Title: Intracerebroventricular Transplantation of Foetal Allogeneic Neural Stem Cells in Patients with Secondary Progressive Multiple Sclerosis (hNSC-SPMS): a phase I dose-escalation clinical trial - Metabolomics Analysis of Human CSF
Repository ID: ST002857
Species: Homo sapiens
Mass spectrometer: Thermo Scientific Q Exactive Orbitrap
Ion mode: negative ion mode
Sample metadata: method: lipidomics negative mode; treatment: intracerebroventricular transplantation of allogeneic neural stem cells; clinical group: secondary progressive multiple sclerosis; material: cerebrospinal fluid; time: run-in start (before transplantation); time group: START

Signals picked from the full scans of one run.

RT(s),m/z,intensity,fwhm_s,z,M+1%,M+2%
108,292.1672,9.6e3,4,-,-,-
108,182.1009,7.5e3,4,-,-,-
109,169.0161,1.7e4,6,-,-,-
109,287.0622,1.5e4,14,-,-,-
109,202.1443,1.1e4,4,-,-,-
109,222.6793,5.2e4,9,-,-,-
109,451.0406,1.2e4,7,-,-,-
109,217.0753,1.1e4,6,-,-,-
109,223.6771,8.6e3,3,-,-,-
109,377.0039,1.1e5,4,1,25,21
109,304.9646,2.4e4,3,-,-,-
109,307.1588,2.0e4,5,-,-,-
109,719.3439,1.3e4,4,-,-,-
109,129.0544,1.2e4,7,-,-,-
109,200.7267,9.7e3,3,-,-,-
110,293.1799,7.2e4,4,1,24,-
110,231.1430,1.2e4,8,-,-,-
110,167.1180,1.0e4,4,-,-,-
110,173.0923,9.8e3,5,-,-,-
110,231.0901,8.7e3,5,-,-,-
110,223.3787,1.9e4,3,-,-,-
110,301.1670,1.0e4,5,-,-,-
110,378.9844,9.9e3,2,-,-,-
110,189.9788,9.2e3,5,-,-,-
110,284.0306,8.9e3,4,-,-,-
111,253.0751,1.9e4,21,-,-,-
111,208.0973,1.1e4,11,-,-,-
111,183.1020,1.0e4,7,-,-,-
111,197.1540,1.0e4,4,-,-,-
111,277.1669,9.7e3,3,-,-,-
111,178.0614,9.6e3,4,-,-,-
111,333.1384,4.3e4,8,-,-,-
111,523.0815,1.1e4,6,-,-,-
111,324.1935,9.1e3,6,-,-,-
111,316.9789,8.9e3,3,-,-,-
111,327.1927,1.4e4,23,-,-,-
111,525.0413,1.1e4,2,-,-,-
111,299.1493,8.7e3,3,-,-,-
112,222.9343,8.3e3,3,-,-,-
112,429.3010,2.3e4,5,-,-,-
112,327.1807,1.5e4,8,-,-,-
112,149.0597,1.1e4,5,-,-,-
112,193.1087,1.1e4,8,-,-,-
113,146.9649,7.8e4,42,-,-,-
113,171.0665,1.2e4,4,-,-,-
113,264.9832,9.2e3,3,-,-,-
113,200.7265,9.1e3,3,-,-,-
113,223.3751,6.7e4,5,-,-,-
113,387.0973,1.7e4,8,-,-,-
113,201.3219,1.5e4,4,-,-,-
113,241.1192,1.3e4,7,-,-,-
113,377.0218,1.2e4,3,-,-,-
113,334.9769,1.1e4,5,-,-,-
113,567.2970,1.1e4,3,-,-,-
113,389.2913,9.6e3,8,-,-,-
114,305.2160,2.2e4,7,-,-,-
114,303.0028,2.0e4,12,-,-,-
114,314.6597,2.0e4,3,-,-,-
114,333.2283,1.6e4,6,-,-,-
114,144.1018,1.5e4,49,-,-,-
114,315.6585,1.2e4,3,-,-,-
114,157.7894,1.1e4,4,-,-,-
114,175.1331,9.7e3,6,-,-,-
114,349.0556,3.9e4,7,-,-,-
114,351.0521,2.1e4,15,-,-,-
114,174.9538,1.4e4,30,-,-,-
114,508.1212,1.4e4,15,-,-,-
114,313.4962,1.4e4,3,-,-,-
114,526.0910,1.2e4,4,-,-,-
114,202.1442,1.1e4,5,-,-,-
114,243.1251,1.0e4,4,-,-,-
114,277.1843,7.6e4,19,-,-,-
114,302.0054,2.8e4,10,-,-,-
114,499.0905,1.9e4,23,-,-,-
114,431.0173,1.7e4,4,-,-,-
114,499.0719,1.4e4,5,-,-,-
114,214.1891,1.1e4,4,-,-,-
115,374.0994,3.0e4,5,-,-,-
115,498.0934,1.6e4,26,-,-,-
115,375.0965,1.4e4,4,-,-,-
115,238.8918,1.3e4,25,-,-,-
115,243.0357,1.2e4,5,-,-,-
115,126.0547,1.1e4,5,-,-,-
115,278.1513,1.0e4,8,-,-,-
115,306.1824,9.6e3,5,-,-,-
115,318.0548,9.2e3,2,-,-,-
115,178.5019,7.6e3,3,-,-,-
115,312.5076,2.2e4,3,-,-,-
115,222.6846,2.1e4,3,-,-,-
115,296.5191,1.5e4,3,-,-,-
115,489.2494,1.4e4,10,-,-,-
115,299.1496,1.3e4,3,-,-,-
115,393.1050,1.2e4,7,-,-,-
115,242.0384,1.2e4,8,-,-,-
115,198.0765,1.1e4,7,-,-,-
115,405.2860,1.1e4,4,-,-,-
115,160.0970,9.5e3,8,-,-,-
115,462.1475,9.0e3,2,-,-,-
116,219.1134,2.3e4,41,-,-,-
116,132.0442,1.6e4,32,-,-,-
116,238.1198,9.4e3,8,-,-,-
116,169.0609,9.4e3,7,-,-,-
116,337.2059,2.6e4,4,1,33,-
116,434.0298,1.4e4,3,-,-,-
117,281.0161,1.3e4,4,-,-,-
118,391.0196,3.4e4,2,1,39,-
118,280.1667,1.5e4,31,-,-,-
118,178.0865,1.0e4,3,-,-,-
118,307.1915,6.8e4,6,-,-,-
118,202.0289,5.4e4,6,-,-,-
118,227.1075,1.6e4,38,-,-,-
118,187.0869,1.4e4,14,-,-,-
119,309.1745,8.7e4,5,-,-,-
119,247.0312,8.5e4,3,-,-,-
119,387.0975,7.7e4,4,-,-,-
119,211.0634,7.1e4,3,-,-,-
119,225.0616,5.8e4,4,-,-,-
119,207.0874,5.0e4,3,-,-,-
119,147.0293,4.5e4,3,-,-,-
119,281.9799,3.5e4,5,-,-,-
119,168.0189,2.9e4,4,-,-,-
119,279.1639,2.1e4,9,-,-,-
119,195.0770,1.8e4,8,-,-,-
119,200.1286,1.5e4,27,-,-,-
119,469.0875,1.0e5,3,1,48,-
119,210.0659,9.3e4,4,-,-,-
119,240.0639,7.2e4,14,-,-,-
119,504.0360,5.7e4,3,-,-,-
119,193.0351,5.7e4,3,-,-,-
119,169.0337,5.2e4,3,-,-,-
119,280.9820,4.7e4,4,-,-,-
119,153.0022,3.6e4,5,-,-,-
119,133.9847,3.2e4,4,-,-,-
119,151.9873,2.2e4,4,-,-,-
119,281.2490,2.1e4,13,-,-,-
119,303.0210,1.9e4,9,-,-,-
119,225.1856,1.8e4,17,-,-,-
119,378.9841,1.7e4,9,-,-,-
119,214.1889,1.3e4,2,-,-,-
120,454.0685,1.0e5,3,-,-,-
120,164.8213,8.6e4,4,-,-,-
120,509.0099,8.5e4,3,-,-,-
120,743.1399,7.2e4,4,-,-,-
120,506.0152,6.1e4,3,1,52,-
120,581.0487,5.6e4,3,-,-,-
120,154.9463,5.5e4,3,-,-,-
120,510.0095,4.7e4,3,-,-,-
120,579.0699,4.5e4,3,-,-,-
120,531.0461,4.5e4,3,-,-,-
120,239.0231,4.3e4,15,-,-,-
120,457.0642,4.2e4,4,-,-,-
120,283.9948,4.2e4,4,-,-,-
120,507.1390,4.0e4,3,-,-,-
120,228.9659,3.9e4,4,-,-,-
120,488.1083,3.1e4,5,-,-,-
120,282.9867,3.0e4,4,-,-,-
120,429.0189,2.7e4,7,-,-,-
120,222.6843,2.4e4,5,-,-,-
120,360.0850,2.3e4,11,-,-,-
120,219.0071,2.0e4,10,-,-,-
120,152.9845,1.6e4,3,-,-,-
121,313.6563,1.0e5,5,1,16,-
121,388.2852,1.0e5,3,1,24,-
121,297.5805,8.9e4,5,-,-,-
121,429.0458,8.4e4,4,-,-,-
121,244.9974,7.9e4,4,-,-,-
121,419.0503,7.8e4,3,-,-,-
121,509.0642,7.0e4,3,-,-,-
121,463.0955,6.1e4,3,-,-,-
121,471.0663,6.0e4,3,-,-,-
121,208.9755,5.2e4,3,-,-,-
121,596.1019,4.6e4,3,1,53,-
121,397.0662,4.6e4,4,-,-,-
121,479.1085,4.4e4,3,-,-,-
121,232.9244,4.3e4,3,-,-,-
121,473.1090,3.9e4,3,-,-,-
121,434.0123,3.9e4,8,-,-,-
121,137.0264,3.8e4,10,-,-,-
121,490.9993,3.7e4,3,-,-,-
121,472.0661,3.5e4,3,-,-,-
121,287.0447,3.4e4,5,-,-,-
121,264.9832,3.1e4,4,-,-,-
121,493.1242,2.9e4,3,-,-,-
121,527.0206,2.7e4,4,-,-,-
121,225.1605,2.3e4,13,-,-,-
121,235.1449,2.2e4,13,-,-,-
121,223.1083,1.9e4,40,-,-,-
121,595.1220,1.7e4,4,-,-,-
121,267.1355,1.6e4,32,-,-,-
121,266.9621,1.5e4,5,-,-,-
121,173.0243,9.1e4,6,-,-,-
121,179.9043,7.8e4,6,-,-,-
121,595.1012,6.5e4,4,-,-,-
121,505.0182,4.2e4,3,-,-,-
121,226.1443,3.8e4,40,-,-,-
121,431.0168,3.5e4,4,-,-,-
121,271.2282,2.9e4,33,-,-,-
121,221.1543,2.8e4,15,-,-,-
121,343.0521,2.5e4,4,-,-,-
121,158.8577,2.5e4,7,-,-,-
